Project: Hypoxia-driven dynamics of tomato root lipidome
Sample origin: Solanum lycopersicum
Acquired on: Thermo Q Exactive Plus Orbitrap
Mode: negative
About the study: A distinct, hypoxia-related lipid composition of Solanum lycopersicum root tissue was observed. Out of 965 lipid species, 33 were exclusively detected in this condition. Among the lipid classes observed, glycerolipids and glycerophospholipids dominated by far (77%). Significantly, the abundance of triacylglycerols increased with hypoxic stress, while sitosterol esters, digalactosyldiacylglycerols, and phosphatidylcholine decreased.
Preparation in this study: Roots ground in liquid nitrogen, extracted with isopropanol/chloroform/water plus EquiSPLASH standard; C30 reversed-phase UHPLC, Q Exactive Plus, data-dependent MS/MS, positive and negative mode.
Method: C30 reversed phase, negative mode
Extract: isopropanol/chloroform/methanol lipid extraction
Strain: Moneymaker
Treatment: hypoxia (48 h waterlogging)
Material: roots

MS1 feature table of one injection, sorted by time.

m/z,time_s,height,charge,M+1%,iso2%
124.9901,333,5.3e4,-,-,-
538.1332,335,4.5e5,-,-,-
158.9690,335,2.6e5,-,-,-
158.9084,335,2.1e5,1,14,-
159.0381,335,2.1e5,1,19,-
115.9599,335,1.7e5,-,-,-
112.9802,335,1.4e5,-,-,-
559.4733,335,1.2e5,-,-,-
116.9230,335,8.1e4,-,-,-
490.1884,335,7.4e4,-,-,-
193.0376,335,7.4e4,-,-,-
411.2479,335,7.2e4,-,-,-
295.2279,335,6.8e4,-,-,-
132.9170,335,6.5e4,-,-,-
536.1387,335,5.1e4,-,-,-
373.2323,336,8.9e4,-,-,-
500.9671,336,6.9e4,-,-,-
307.9044,336,5.4e4,-,-,-
591.2615,338,1.1e5,-,-,-
102.9321,338,5.2e4,-,-,-
112.9809,339,1.2e5,-,-,-
386.1406,343,1.2e5,1,29,-
144.9800,344,7.5e4,-,-,-
187.9259,344,6.1e4,-,-,-
115.9152,346,1.3e5,-,-,-
115.9604,346,1.3e5,-,-,-
115.8797,346,1.2e5,-,-,-
112.9800,346,1.1e5,-,-,-
112.9461,346,9.8e4,-,-,-
130.9277,347,3.2e5,-,-,-
113.0230,347,1.8e5,-,-,-
100.9245,350,4.3e5,-,-,-
144.9278,350,9.3e4,-,-,-
112.9977,352,8.6e4,-,-,-
295.8667,352,5.6e4,-,-,-
293.8698,353,1.3e5,-,-,-
299.2592,355,1.1e5,1,17,-
116.9237,355,8.1e4,-,-,-
130.9277,357,3.1e5,-,-,-
146.9302,357,8.1e4,-,-,-
305.8969,357,5.4e4,-,-,-
115.9151,360,1.2e5,-,-,-
144.9163,360,9.3e4,-,-,-
100.9245,361,4.2e5,-,-,-
448.1560,361,1.2e5,1,34,-
179.8914,361,1.2e5,-,-,-
144.9282,361,9.3e4,-,-,-
170.8323,361,8.8e4,-,-,-
168.8353,361,8.0e4,-,-,-
443.8236,361,6.5e4,-,-,-
277.8748,361,6.3e4,-,-,-
134.8958,361,5.7e4,-,-,-
181.8886,361,5.1e4,-,-,-
144.9787,363,8.4e4,-,-,-
403.1583,363,6.2e4,-,-,-
130.9277,366,3.3e5,-,-,-
244.8486,366,1.0e5,-,-,-
343.2490,366,8.4e4,-,-,-
127.0388,367,8.8e4,-,-,-
158.9811,367,7.0e4,-,-,-
665.3577,367,6.3e4,-,-,-
112.9977,373,7.5e4,-,-,-
163.8964,375,6.1e4,-,-,-
173.9253,378,2.6e5,-,-,-
438.1716,378,1.6e5,1,34,-
418.8763,378,1.2e5,-,-,-
115.9158,378,1.1e5,-,-,-
144.9176,378,8.7e4,-,-,-
112.9977,378,5.8e4,-,-,-
159.9381,378,5.8e4,-,-,-
132.9170,378,5.0e4,-,-,-
101.9400,379,1.8e5,-,-,-
190.9204,379,1.3e5,-,-,-
393.1740,379,1.0e5,-,-,-
471.3328,379,8.9e4,1,32,-
144.8653,379,8.8e4,-,-,-
116.9236,379,8.3e4,-,-,-
211.0793,381,1.2e5,-,-,-
299.7764,382,5.6e4,-,-,-
213.9102,384,2.1e5,-,-,-
304.8985,387,1.6e5,-,-,-
210.9159,387,1.1e5,-,-,-
119.9230,389,1.2e5,-,-,-
213.9181,389,8.4e4,-,-,-
257.9085,390,2.0e5,-,-,-
144.9169,390,9.2e4,-,-,-
415.8815,390,5.1e4,-,-,-
194.0351,392,9.6e4,-,-,-
299.2592,392,9.1e4,-,-,-
116.9314,392,8.2e4,-,-,-
287.9036,392,6.5e4,-,-,-
301.9040,393,7.9e4,-,-,-
144.9794,393,7.7e4,-,-,-
201.8488,393,5.1e4,-,-,-
112.9801,394,1.2e5,-,-,-
127.0388,394,9.2e4,-,-,-
193.9308,394,6.5e4,-,-,-
437.2056,398,7.9e4,-,-,-
384.1611,398,7.4e4,-,-,-
468.1434,398,5.8e4,-,-,-
201.9403,398,5.6e4,-,-,-
501.3140,399,2.8e5,-,-,-
248.9603,399,2.8e5,-,-,-
158.9672,399,2.0e5,-,-,-
294.9503,399,1.2e5,-,-,-
188.8869,399,1.1e5,-,-,-
202.8566,399,9.0e4,-,-,-
157.9833,399,6.9e4,-,-,-
527.0008,399,6.2e4,-,-,-
410.8428,399,5.6e4,-,-,-
159.0402,401,1.8e5,-,-,-
402.1609,401,9.0e4,-,-,-
512.9854,401,5.8e4,-,-,-
354.1676,401,5.1e4,-,-,-
525.0039,402,6.2e4,-,-,-
471.3115,404,9.7e4,-,-,-
313.0786,404,6.6e4,-,-,-
384.2628,404,5.3e4,-,-,-
485.3485,406,3.5e5,1,31,-
655.1592,406,1.3e5,1,54,53
502.3174,406,1.3e5,-,-,-
398.1614,406,1.2e5,1,26,-
679.3729,406,7.0e4,-,-,-
544.9494,406,6.2e4,-,-,-
560.9622,406,6.1e4,-,-,-
514.1330,407,4.8e5,1,49,14
222.8778,407,2.8e5,-,-,-
353.1637,407,2.7e5,-,-,-
158.9813,407,2.7e5,-,-,-
220.8770,407,2.3e5,-,-,-
158.9798,407,1.9e5,-,-,-
115.9236,407,1.4e5,-,-,-
159.0379,407,1.4e5,1,17,-
643.1785,407,1.3e5,1,60,-
224.8798,407,1.3e5,-,-,-
184.8889,407,9.3e4,-,-,-
314.8608,407,9.2e4,-,-,-
116.9312,407,8.3e4,-,-,-
260.9162,407,7.1e4,-,-,-
427.1143,407,6.5e4,-,-,-
490.7862,407,6.2e4,-,-,-
260.9051,407,6.0e4,-,-,-
553.0923,407,5.9e4,-,-,-
409.8448,407,5.4e4,-,-,-
158.9895,407,5.2e4,-,-,-
301.2384,409,4.0e5,1,16,-
342.8549,409,3.8e5,-,-,-
130.9277,409,3.8e5,-,-,-
610.3905,409,3.1e5,1,55,-
243.0517,409,2.3e5,-,-,-
387.2477,409,2.3e5,1,29,-
371.1531,409,2.1e5,-,-,-
216.8791,409,1.9e5,-,-,-
332.8266,409,1.7e5,-,-,-
112.9801,409,1.5e5,-,-,-
115.9151,409,1.4e5,-,-,-
144.9586,409,1.3e5,-,-,-
115.8787,409,1.3e5,-,-,-
343.8524,409,1.3e5,-,-,-
221.8784,409,1.2e5,-,-,-
176.9124,409,1.2e5,-,-,-
390.1270,409,1.1e5,1,27,-
218.8774,409,1.1e5,-,-,-
433.1129,409,9.6e4,-,-,-
189.8883,409,8.4e4,-,-,-
431.1125,409,8.3e4,-,-,-
162.9301,409,7.3e4,-,-,-
187.8880,409,7.2e4,-,-,-
430.1136,409,6.8e4,-,-,-
512.1385,409,6.7e4,-,-,-
546.9467,409,6.2e4,-,-,-
297.8753,409,5.6e4,-,-,-
331.8286,409,5.4e4,-,-,-
367.2854,409,5.4e4,-,-,-
435.1151,409,5.1e4,-,-,-
338.8577,409,5.1e4,-,-,-
383.2593,410,2.0e5,-,-,-
280.8983,410,1.2e5,-,-,-
204.9398,412,7.2e4,-,-,-
397.1688,417,5.2e4,-,-,-
112.9803,418,1.4e5,-,-,-
597.1887,418,7.4e4,-,-,-
113.0243,418,7.3e4,-,-,-
410.1766,420,6.5e4,-,-,-
158.9679,422,1.1e5,-,-,-
500.3676,423,3.7e5,-,-,-
655.1598,423,1.3e5,1,48,40
540.1489,425,1.8e5,1,39,-
596.3937,425,1.3e5,1,51,-
112.9810,425,1.3e5,-,-,-
116.9314,425,7.6e4,-,-,-
112.9977,425,6.2e4,-,-,-
424.1773,425,5.9e4,-,-,-
281.2487,426,2.3e5,1,20,-
327.2543,426,1.6e5,1,25,-
601.3835,426,1.2e5,1,47,-
148.9379,426,7.7e4,-,-,-
130.9277,428,3.2e5,-,-,-
144.9287,433,8.8e4,-,-,-
299.7764,433,5.3e4,-,-,-
116.9237,434,8.9e4,-,-,-
501.3704,434,6.2e4,-,-,-
161.8930,434,5.6e4,-,-,-
244.8486,436,8.4e4,-,-,-
210.9159,437,1.2e5,-,-,-
115.9607,437,1.1e5,-,-,-
144.9161,437,8.5e4,-,-,-
144.9169,437,7.8e4,-,-,-
401.8808,437,5.6e4,-,-,-
130.9277,439,3.3e5,-,-,-
173.9253,439,2.2e5,-,-,-
213.9102,439,2.0e5,1,13,-
115.9155,439,1.3e5,-,-,-
190.9204,439,1.1e5,1,24,-
213.9181,439,6.9e4,-,-,-
206.8827,439,6.9e4,-,-,-
257.9085,440,1.7e5,-,-,-
115.8796,440,1.2e5,-,-,-
112.9461,440,9.7e4,-,-,-
144.8667,440,7.3e4,-,-,-
116.8869,440,6.6e4,-,-,-
566.3471,440,6.2e4,-,-,-
287.9036,440,5.5e4,-,-,-
415.8814,440,5.2e4,-,-,-
371.8858,440,5.1e4,-,-,-
419.8754,440,5.1e4,-,-,-
417.8759,442,2.8e5,-,-,-
116.9230,442,7.4e4,-,-,-
214.9088,442,6.9e4,-,-,-
179.8915,442,5.3e4,-,-,-
823.4410,444,6.2e4,-,-,-
113.0231,447,2.2e5,-,-,-
115.9596,447,1.2e5,-,-,-
627.4115,447,7.9e4,-,-,-
130.9277,448,3.5e5,-,-,-
159.0392,448,1.4e5,-,-,-
158.9109,448,8.8e4,-,-,-
525.3796,448,6.4e4,-,-,-
921.4905,448,6.1e4,1,49,-
112.9802,450,1.6e5,-,-,-
158.9675,450,1.6e5,-,-,-
340.2363,450,1.5e5,-,-,-
261.9141,450,1.1e5,-,-,-
274.8958,450,1.1e5,-,-,-
437.2058,450,9.8e4,-,-,-
597.1888,450,7.7e4,-,-,-
158.9086,453,1.2e5,-,-,-
840.5382,453,5.5e4,-,-,-
248.9603,455,1.6e5,-,-,-
280.8985,455,6.8e4,-,-,-
329.9017,455,5.1e4,-,-,-
465.3043,456,1.6e5,1,24,-
528.1489,456,1.6e5,1,37,-
309.2073,456,1.6e5,1,22,-
383.2593,456,1.5e5,1,30,-
315.2541,456,1.2e5,-,-,-
112.9977,456,8.1e4,-,-,-
158.9833,456,8.0e4,-,-,-
294.9504,456,7.4e4,-,-,-
112.9895,456,6.7e4,-,-,-
111.0074,456,6.5e4,-,-,-
385.1691,456,6.4e4,-,-,-
412.1771,456,6.0e4,-,-,-
269.2487,458,1.6e5,1,30,-
158.9681,458,1.5e5,-,-,-
403.3067,458,1.0e5,-,-,-
643.1786,458,9.2e4,1,50,-
457.2257,458,5.8e4,-,-,-
150.8885,458,5.8e4,-,-,-
768.4821,458,5.2e4,-,-,-
477.2946,460,3.5e5,1,32,-
112.9801,460,1.5e5,-,-,-
523.3002,460,5.3e4,-,-,-
211.0793,460,5.1e4,-,-,-
100.9245,463,4.7e5,-,-,-
148.9177,463,1.6e5,-,-,-
115.9150,463,1.1e5,-,-,-
341.2698,466,8.4e4,-,-,-
193.9308,466,5.3e4,-,-,-
115.9152,469,1.3e5,-,-,-
513.3796,469,1.1e5,1,42,-
144.9161,469,7.4e4,-,-,-
144.9275,469,6.8e4,-,-,-
112.9976,469,5.4e4,-,-,-
130.9277,471,3.1e5,-,-,-
641.4273,471,2.4e5,1,33,9
607.3855,471,9.7e4,1,46,-
116.9689,471,5.6e4,-,-,-
440.1872,472,2.0e5,1,24,-
395.1894,472,1.3e5,1,33,-
642.3470,472,1.0e5,1,43,-
596.3571,472,7.4e4,1,38,-
482.3642,472,7.3e4,-,-,-
528.3695,472,5.9e4,-,-,-
116.9237,484,9.0e4,-,-,-
144.9166,484,8.5e4,-,-,-
130.9277,487,3.2e5,-,-,-
610.4092,488,1.3e5,1,48,-
204.8820,488,6.5e4,-,-,-
173.9253,490,2.4e5,-,-,-
627.4480,492,1.5e5,1,42,-
115.9603,492,1.3e5,-,-,-
144.9164,492,8.5e4,-,-,-
527.3954,492,8.3e4,-,-,-
499.3644,492,8.2e4,1,27,-
144.8667,492,6.5e4,-,-,-
187.9259,492,5.8e4,-,-,-
605.4061,493,2.5e5,1,41,11
206.8827,496,8.7e4,-,-,-
144.9274,496,7.4e4,-,-,-
159.0409,496,7.2e4,-,-,-
832.5353,496,6.0e4,-,-,-
115.9236,498,1.5e5,-,-,-
249.9781,500,9.3e4,-,-,-
112.9976,500,6.0e4,-,-,-
580.3622,503,3.1e5,1,37,-
449.3637,503,9.7e4,1,23,-
522.3565,504,4.4e5,1,28,-
681.4586,504,5.1e4,-,-,-
112.9977,506,5.5e4,-,-,-
825.4558,508,1.9e5,1,42,-
115.8797,508,1.1e5,-,-,-
148.9379,508,8.3e4,-,-,-
287.9037,508,5.5e4,-,-,-
734.4768,509,1.8e5,1,37,-
923.5060,509,1.0e5,1,53,-
213.9183,509,6.6e4,-,-,-
951.5321,509,5.3e4,-,-,-
513.3797,511,1.5e5,1,33,-
322.7978,511,5.3e4,-,-,-
112.9883,512,1.5e5,-,-,-
144.9283,512,8.2e4,-,-,-
116.9313,512,7.4e4,-,-,-
116.8867,512,6.7e4,-,-,-
257.9084,514,1.3e5,-,-,-
115.8786,514,1.3e5,-,-,-
840.5396,514,9.9e4,1,50,-
744.4827,514,8.2e4,-,-,-
158.9089,514,8.2e4,-,-,-
293.8699,514,7.3e4,-,-,-
116.8859,514,6.8e4,-,-,-
641.4637,516,3.0e5,1,45,-
112.9804,516,1.4e5,-,-,-
115.9152,516,1.1e5,-,-,-
115.9591,516,1.1e5,-,-,-
203.8831,516,5.5e4,-,-,-
327.2907,517,1.5e5,1,30,-
729.1788,517,1.2e5,1,51,35
567.3671,522,6.6e4,-,-,-
112.9803,525,1.4e5,-,-,-
564.3672,525,6.4e4,-,-,-
752.4876,525,6.2e4,-,-,-
399.3480,527,1.4e5,1,26,-
695.4741,528,7.5e4,-,-,-
335.8561,530,9.5e4,-,-,-
160.9901,530,9.4e4,-,-,-
100.9245,532,4.6e5,-,-,-
113.0235,532,2.4e5,-,-,-
333.8560,532,1.4e5,-,-,-
160.8917,532,1.2e5,-,-,-
144.9162,532,8.8e4,-,-,-
639.4482,532,6.0e4,-,-,-
226.9781,533,3.9e5,-,-,-
146.9206,533,3.3e5,-,-,-
160.9173,533,2.5e5,-,-,-
794.4981,533,1.7e5,1,43,-
159.0393,533,1.5e5,-,-,-
115.9598,533,1.5e5,-,-,-
115.9236,533,1.4e5,-,-,-
280.8983,533,1.3e5,-,-,-
116.9237,533,1.0e5,-,-,-
332.8553,533,8.7e4,-,-,-
116.9681,533,8.7e4,-,-,-
176.9124,533,7.1e4,-,-,-
162.9302,533,6.2e4,-,-,-
242.9057,533,5.7e4,-,-,-
132.9715,533,5.3e4,-,-,-
256.9063,535,3.0e5,-,-,-
101.9227,535,1.5e5,-,-,-
338.8576,535,1.0e5,-,-,-
130.9278,536,4.0e5,-,-,-
248.9603,536,2.2e5,-,-,-
336.8557,536,2.2e5,-,-,-
542.1646,536,2.0e5,1,34,-
218.8775,536,2.0e5,-,-,-
112.9802,536,1.6e5,-,-,-
158.9674,536,1.6e5,-,-,-
158.9814,536,1.4e5,-,-,-
115.8798,536,1.4e5,-,-,-
334.8547,536,1.4e5,-,-,-
158.9108,536,1.2e5,-,-,-
159.8929,536,1.2e5,-,-,-
407.1688,536,1.1e5,-,-,-
116.9314,536,8.5e4,-,-,-
320.8605,536,7.6e4,-,-,-
136.8904,538,4.2e5,-,-,-
527.3955,538,3.7e5,-,-,-
118.9255,538,3.6e5,-,-,-
643.1786,538,2.7e5,1,51,21
190.8876,538,2.4e5,-,-,-
